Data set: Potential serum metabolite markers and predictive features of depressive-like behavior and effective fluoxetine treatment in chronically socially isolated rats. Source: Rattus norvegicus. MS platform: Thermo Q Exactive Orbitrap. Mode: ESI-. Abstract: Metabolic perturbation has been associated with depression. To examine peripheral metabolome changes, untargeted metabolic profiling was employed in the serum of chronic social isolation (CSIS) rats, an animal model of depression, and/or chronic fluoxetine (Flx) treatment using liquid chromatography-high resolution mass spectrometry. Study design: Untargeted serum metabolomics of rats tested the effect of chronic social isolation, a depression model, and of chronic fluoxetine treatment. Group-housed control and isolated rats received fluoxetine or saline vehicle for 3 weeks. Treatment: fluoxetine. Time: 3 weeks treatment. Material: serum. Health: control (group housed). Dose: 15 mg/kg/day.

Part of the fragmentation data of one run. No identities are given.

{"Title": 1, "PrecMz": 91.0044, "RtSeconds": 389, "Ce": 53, "mz_array": [54.5095,62.1238,85.9259], "intensity_array": [87.6,84.8,100.0]}

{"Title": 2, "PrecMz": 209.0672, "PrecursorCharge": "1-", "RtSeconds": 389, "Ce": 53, "mz_array": [56.0507,67.2929,72.2525,82.4777,119.9631,138.3647], "intensity_array": [71.4,79.8,75.1,100.0,91.7,82.9]}

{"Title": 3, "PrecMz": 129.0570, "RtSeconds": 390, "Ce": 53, "mz_array": [56.5807,78.3191,91.9716,94.6385,121.4309,122.6156], "intensity_array": [86.3,77.0,100.0,86.3,87.9,95.9]}

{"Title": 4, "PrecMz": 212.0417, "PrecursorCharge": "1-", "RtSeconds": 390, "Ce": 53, "mz_array": [61.9884,91.9716,91.9769,151.0897], "intensity_array": [90.0,65.3,100.0,71.1]}

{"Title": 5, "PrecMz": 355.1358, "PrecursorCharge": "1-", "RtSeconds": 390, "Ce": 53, "mz_array": [61.9882,91.9006,91.9747,193.7683], "intensity_array": [100.0,37.5,49.0,42.0]}

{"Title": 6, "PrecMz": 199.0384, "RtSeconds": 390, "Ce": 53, "mz_array": [80.0894,117.0450,134.0645,167.8159,171.2086,180.9205], "intensity_array": [100.0,83.9,91.8,80.5,94.7,93.9]}

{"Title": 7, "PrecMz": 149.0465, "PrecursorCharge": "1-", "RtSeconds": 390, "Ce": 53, "mz_array": [51.4727,51.6078,54.8506,57.4986,59.0136,73.6309], "intensity_array": [39.4,41.6,46.0,45.0,100.0,48.1]}

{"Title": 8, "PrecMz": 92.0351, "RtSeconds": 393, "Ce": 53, "mz_array": [66.0808,68.4362,73.6818,76.6389,92.0352], "intensity_array": [18.2,23.3,20.8,24.1,100.0]}

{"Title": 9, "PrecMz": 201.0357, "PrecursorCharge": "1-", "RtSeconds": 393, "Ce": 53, "mz_array": [51.3122,59.0928,84.2737,94.9323,132.4814,190.2988], "intensity_array": [75.3,92.5,91.1,87.6,100.0,91.6]}

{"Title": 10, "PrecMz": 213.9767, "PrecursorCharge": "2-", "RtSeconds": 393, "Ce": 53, "mz_array": [50.2856,54.8709,62.7484,63.0239,65.0032,79.9577,83.0143,91.9733,117.0360,120.7315,120.9658,133.4799,134.0207,148.6686,151.0051,173.9982,176.8238,181.3874,268.0369,398.1731], "intensity_array": [11.5,12.3,12.4,17.4,24.0,100.0,20.4,22.6,69.9,15.8,14.0,14.6,28.9,15.6,15.9,57.6,19.4,24.2,42.4,16.9]}

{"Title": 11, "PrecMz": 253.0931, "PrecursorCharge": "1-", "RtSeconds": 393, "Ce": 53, "mz_array": [55.5101,66.6232,82.2095,95.4222,138.6246,214.3353], "intensity_array": [75.1,82.6,95.5,82.9,91.7,100.0]}

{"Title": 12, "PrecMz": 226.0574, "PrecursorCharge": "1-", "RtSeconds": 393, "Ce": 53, "mz_array": [50.6015,50.8005,51.7491,54.4091,68.9182,74.6228,102.4565,135.6950,136.2821,177.1036,186.6853,202.0229,211.4218], "intensity_array": [64.8,77.7,67.0,68.6,64.6,73.8,77.6,75.5,65.5,80.8,80.2,72.9,100.0]}

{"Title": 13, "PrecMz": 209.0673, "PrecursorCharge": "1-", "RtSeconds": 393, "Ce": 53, "mz_array": [54.0322,62.0415,67.0289,75.8882,79.9579,91.9740,128.0085], "intensity_array": [26.0,29.3,28.4,32.2,35.9,100.0,35.3]}

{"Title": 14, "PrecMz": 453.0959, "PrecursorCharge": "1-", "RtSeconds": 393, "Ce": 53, "mz_array": [57.8999,91.9739,111.9670,121.0312,417.1208], "intensity_array": [37.4,75.7,42.7,44.4,100.0]}

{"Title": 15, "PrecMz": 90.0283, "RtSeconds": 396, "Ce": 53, "mz_array": [52.9218,65.9455,71.9376,90.0285], "intensity_array": [3.5,4.7,4.0,100.0]}

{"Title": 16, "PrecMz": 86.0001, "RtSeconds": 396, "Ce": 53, "mz_array": [67.6181,71.4175,79.4944,86.0002], "intensity_array": [15.4,15.8,18.0,100.0]}

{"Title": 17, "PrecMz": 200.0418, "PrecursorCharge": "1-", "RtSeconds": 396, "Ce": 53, "mz_array": [54.7956,58.5275,58.8518,74.2557,88.7772,104.9695,119.8420,142.5308], "intensity_array": [99.4,82.1,96.4,99.5,88.8,91.7,96.1,100.0]}

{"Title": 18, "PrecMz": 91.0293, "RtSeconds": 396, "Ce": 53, "mz_array": [52.9175,58.8774,60.4503,60.4537,69.2705,81.3531,84.7203,91.0294], "intensity_array": [21.4,23.2,20.9,18.7,22.9,23.4,22.0,100.0]}

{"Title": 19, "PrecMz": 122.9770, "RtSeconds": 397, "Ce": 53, "mz_array": [53.0640,79.9576,91.9736,94.9817,118.1585,122.9771], "intensity_array": [4.5,100.0,11.2,16.7,6.0,35.3]}

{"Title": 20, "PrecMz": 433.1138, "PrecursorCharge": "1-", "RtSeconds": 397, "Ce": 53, "mz_array": [59.0137,74.9654,91.9769,108.0225,109.0307,177.8926,232.8183,257.0823,362.3094,433.1140], "intensity_array": [59.6,24.8,29.2,55.4,46.4,33.4,25.2,55.5,29.8,100.0]}

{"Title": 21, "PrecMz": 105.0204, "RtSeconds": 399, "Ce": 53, "mz_array": [59.0137,62.9180,72.9933,75.0090,105.0205], "intensity_array": [20.7,1.9,34.6,30.1,100.0]}

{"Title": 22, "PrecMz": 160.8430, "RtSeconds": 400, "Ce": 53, "mz_array": [65.6360,72.7020,80.6737,82.3692,111.0347,140.9733,160.8434], "intensity_array": [23.9,19.3,22.1,24.1,23.5,23.1,100.0]}

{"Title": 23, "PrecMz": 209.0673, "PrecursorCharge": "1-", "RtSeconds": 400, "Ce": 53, "mz_array": [65.9394,106.8938,113.9857,130.0743], "intensity_array": [85.6,87.7,100.0,77.8]}

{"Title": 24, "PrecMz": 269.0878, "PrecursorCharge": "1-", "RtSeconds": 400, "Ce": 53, "mz_array": [68.4180,84.1750,141.5718,177.2307,245.1978], "intensity_array": [73.0,80.4,86.0,100.0,80.0]}

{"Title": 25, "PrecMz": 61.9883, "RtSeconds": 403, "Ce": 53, "mz_array": [61.9883], "intensity_array": [100.0]}

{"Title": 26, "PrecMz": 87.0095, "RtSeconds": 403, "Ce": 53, "mz_array": [54.4105,55.8420,58.8572,59.8472,63.1810,71.3933,72.6244,74.1330,77.5751,84.1353,87.0094], "intensity_array": [21.0,19.3,20.5,19.7,20.4,19.1,19.7,21.2,23.3,19.6,100.0]}

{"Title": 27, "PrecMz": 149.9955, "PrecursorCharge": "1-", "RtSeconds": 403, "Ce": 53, "mz_array": [55.8960,59.0261,66.0063,127.9197], "intensity_array": [83.2,93.9,100.0,97.1]}

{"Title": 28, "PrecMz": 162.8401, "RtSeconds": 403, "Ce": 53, "mz_array": [56.9085,59.0137,83.9447,91.9729,94.8751,101.0255,159.1652,162.8401], "intensity_array": [25.4,43.0,24.6,39.9,28.1,63.6,30.1,100.0]}

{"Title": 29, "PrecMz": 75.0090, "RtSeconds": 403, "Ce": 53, "mz_array": [50.7510,51.9395,75.0091], "intensity_array": [21.4,23.0,100.0]}

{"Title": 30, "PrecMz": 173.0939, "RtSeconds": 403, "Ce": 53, "mz_array": [91.9743,93.0354,131.0839,148.0342,173.0941], "intensity_array": [26.3,35.4,100.0,25.7,23.2]}

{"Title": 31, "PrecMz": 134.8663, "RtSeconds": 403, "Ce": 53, "mz_array": [61.1462,65.3446,65.3486,79.1294,123.5375,134.8667], "intensity_array": [14.5,12.3,12.9,15.0,13.9,100.0]}

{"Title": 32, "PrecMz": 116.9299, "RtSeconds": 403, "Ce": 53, "mz_array": [71.0504,73.0297,99.9270,116.9300], "intensity_array": [15.4,43.7,94.2,100.0]}

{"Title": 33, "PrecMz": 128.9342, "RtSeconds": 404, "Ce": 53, "mz_array": [121.3640], "intensity_array": [100.0]}

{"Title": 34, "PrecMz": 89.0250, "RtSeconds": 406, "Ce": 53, "mz_array": [71.0139,87.0093,89.0251], "intensity_array": [2.8,1.8,100.0]}

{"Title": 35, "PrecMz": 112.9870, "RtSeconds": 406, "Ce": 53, "mz_array": [68.9958,100.3844,106.8070], "intensity_array": [100.0,17.7,18.9]}

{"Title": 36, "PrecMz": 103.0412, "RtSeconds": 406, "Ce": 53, "mz_array": [57.0343,59.0137,62.9325,103.0411], "intensity_array": [40.8,47.1,24.2,100.0]}

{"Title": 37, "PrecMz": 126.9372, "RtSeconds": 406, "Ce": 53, "mz_array": [51.6729,56.4773,82.9465,121.1444], "intensity_array": [42.7,44.5,100.0,63.1]}

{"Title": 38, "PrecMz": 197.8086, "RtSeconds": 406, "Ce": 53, "mz_array": [91.9743,160.8443,162.8402,197.8087], "intensity_array": [17.8,21.8,100.0,52.0]}

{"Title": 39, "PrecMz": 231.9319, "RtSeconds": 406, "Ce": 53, "mz_array": [82.1072,83.9619,105.0729,199.1048], "intensity_array": [78.6,80.9,92.6,100.0]}

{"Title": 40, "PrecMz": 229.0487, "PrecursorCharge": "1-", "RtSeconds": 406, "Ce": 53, "mz_array": [58.4685,63.0006,70.2879,111.0553], "intensity_array": [79.6,79.1,99.0,100.0]}

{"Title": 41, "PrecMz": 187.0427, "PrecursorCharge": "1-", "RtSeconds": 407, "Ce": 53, "mz_array": [59.8907,91.9763,115.0223,187.0428], "intensity_array": [16.6,64.4,69.3,100.0]}

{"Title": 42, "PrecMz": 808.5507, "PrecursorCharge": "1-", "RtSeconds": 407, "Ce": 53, "mz_array": [78.9594,91.9365,95.0829,108.0205,148.0198,262.7957,450.1045,451.2323,751.2535,751.6500,808.5430], "intensity_array": [100.0,45.9,42.1,46.0,44.4,44.7,43.3,45.7,52.4,48.2,61.4]}

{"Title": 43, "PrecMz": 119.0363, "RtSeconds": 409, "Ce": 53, "mz_array": [72.9931,75.0089,91.9743,119.0368], "intensity_array": [57.1,22.9,28.2,100.0]}

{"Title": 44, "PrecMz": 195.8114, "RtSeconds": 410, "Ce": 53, "mz_array": [90.1236,91.1096,160.8432,195.8109], "intensity_array": [10.0,10.2,100.0,30.1]}

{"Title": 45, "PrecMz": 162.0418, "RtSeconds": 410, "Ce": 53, "mz_array": [74.0248,88.0410,91.9733,97.9978,132.0320], "intensity_array": [72.8,68.3,100.0,61.5,78.4]}

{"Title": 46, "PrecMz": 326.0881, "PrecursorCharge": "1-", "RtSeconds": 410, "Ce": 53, "mz_array": [54.0010,107.0391,108.0468,110.0580,169.8028,267.7012,314.1207,326.0880], "intensity_array": [5.4,13.3,100.0,6.2,7.2,10.0,8.4,23.3]}

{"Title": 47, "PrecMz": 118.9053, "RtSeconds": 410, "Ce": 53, "mz_array": [69.0420,72.9932,75.0092,75.0854,91.9748,105.9133], "intensity_array": [33.4,100.0,63.8,31.2,42.3,38.2]}

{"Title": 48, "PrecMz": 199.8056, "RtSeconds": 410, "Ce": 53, "mz_array": [50.9251,57.5765,82.5427,118.1439,122.5624,129.4826,162.8401,178.2789], "intensity_array": [47.3,44.1,43.7,53.5,51.1,46.5,100.0,48.2]}

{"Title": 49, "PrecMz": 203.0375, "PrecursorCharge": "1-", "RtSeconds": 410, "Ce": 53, "mz_array": [60.5364,78.8272,100.4216,115.0224,203.0387], "intensity_array": [22.0,23.2,23.9,97.1,100.0]}

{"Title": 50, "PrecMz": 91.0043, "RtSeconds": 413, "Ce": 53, "mz_array": [59.4675,64.3801,72.2733,74.3918,75.1384], "intensity_array": [89.8,97.5,95.2,95.9,100.0]}

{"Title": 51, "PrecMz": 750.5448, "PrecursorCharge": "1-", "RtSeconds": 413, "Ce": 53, "mz_array": [78.9593,81.1036,91.9741,140.0133,191.9881,319.2505,524.7925,642.0258,750.5442], "intensity_array": [99.1,5.7,27.3,8.7,6.3,7.0,6.8,9.7,100.0]}

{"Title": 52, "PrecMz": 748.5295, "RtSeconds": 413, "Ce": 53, "mz_array": [55.9871,78.9594,81.9877,87.1065,91.9736,97.1308,323.6815,748.5305], "intensity_array": [7.0,100.0,8.7,7.2,36.9,8.0,8.7,82.0]}

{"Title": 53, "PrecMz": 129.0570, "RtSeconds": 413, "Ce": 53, "mz_array": [58.8977,78.0686,86.0121,90.0311,105.9826], "intensity_array": [84.9,100.0,86.1,88.4,99.9]}

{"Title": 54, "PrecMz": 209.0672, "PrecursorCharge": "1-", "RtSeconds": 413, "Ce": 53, "mz_array": [51.5655,61.4100,63.8609,65.2020,70.7469,91.9773,124.3464,179.9100,201.4482], "intensity_array": [28.8,25.4,27.3,30.6,31.2,100.0,38.8,43.4,37.6]}

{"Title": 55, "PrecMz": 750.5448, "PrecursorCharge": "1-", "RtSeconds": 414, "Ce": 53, "mz_array": [67.8877,78.9594,91.9726,293.8315,344.4050,394.7606,480.0145,608.8817], "intensity_array": [14.6,100.0,42.6,16.7,16.7,15.2,17.9,18.7]}

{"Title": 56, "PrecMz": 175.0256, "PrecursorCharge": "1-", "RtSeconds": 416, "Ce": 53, "mz_array": [87.0095,137.0623,160.0493,161.1825], "intensity_array": [100.0,61.7,59.7,59.0]}

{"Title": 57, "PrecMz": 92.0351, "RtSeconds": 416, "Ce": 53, "mz_array": [59.2787,66.4333,92.0351], "intensity_array": [15.2,19.5,100.0]}

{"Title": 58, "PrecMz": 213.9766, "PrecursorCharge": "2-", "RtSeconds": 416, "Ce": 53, "mz_array": [53.3737,57.9249,58.2158,60.9350,68.6437,74.5733,79.0128,79.9577,91.9727,91.9960,107.6686,173.9981,198.5288,211.0410,268.0378,427.0652], "intensity_array": [5.4,6.9,5.7,5.9,6.5,6.5,6.4,100.0,20.3,7.7,6.4,36.1,7.1,11.3,29.0,7.4]}

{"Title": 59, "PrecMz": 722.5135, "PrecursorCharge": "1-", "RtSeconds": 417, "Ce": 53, "mz_array": [78.9594,79.9103,91.9708,91.9771,125.0538,176.9425,207.2471,224.8811,722.5134], "intensity_array": [100.0,12.6,27.4,49.5,13.3,20.4,14.4,15.1,97.9]}

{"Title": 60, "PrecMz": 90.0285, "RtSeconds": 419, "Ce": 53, "mz_array": [69.0079,73.8272,90.0284], "intensity_array": [5.3,5.1,100.0]}

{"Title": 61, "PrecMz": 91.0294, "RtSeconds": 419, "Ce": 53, "mz_array": [53.0003,55.0208,59.9829,91.0296], "intensity_array": [15.1,18.0,20.9,100.0]}

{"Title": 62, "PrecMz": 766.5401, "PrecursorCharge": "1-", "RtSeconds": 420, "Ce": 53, "mz_array": [59.9148,74.0636,78.9595,91.9738,203.0015,236.1641,283.2668,475.3591,492.0339,657.5419,766.5407], "intensity_array": [10.4,10.7,90.0,52.6,13.8,14.2,19.9,14.3,15.1,15.0,100.0]}

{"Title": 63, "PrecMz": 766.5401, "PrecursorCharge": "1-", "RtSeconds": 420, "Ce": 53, "mz_array": [78.9595,91.9733,143.0175,148.9404,229.0702,611.2612], "intensity_array": [98.4,100.0,22.6,23.9,26.0,29.0]}
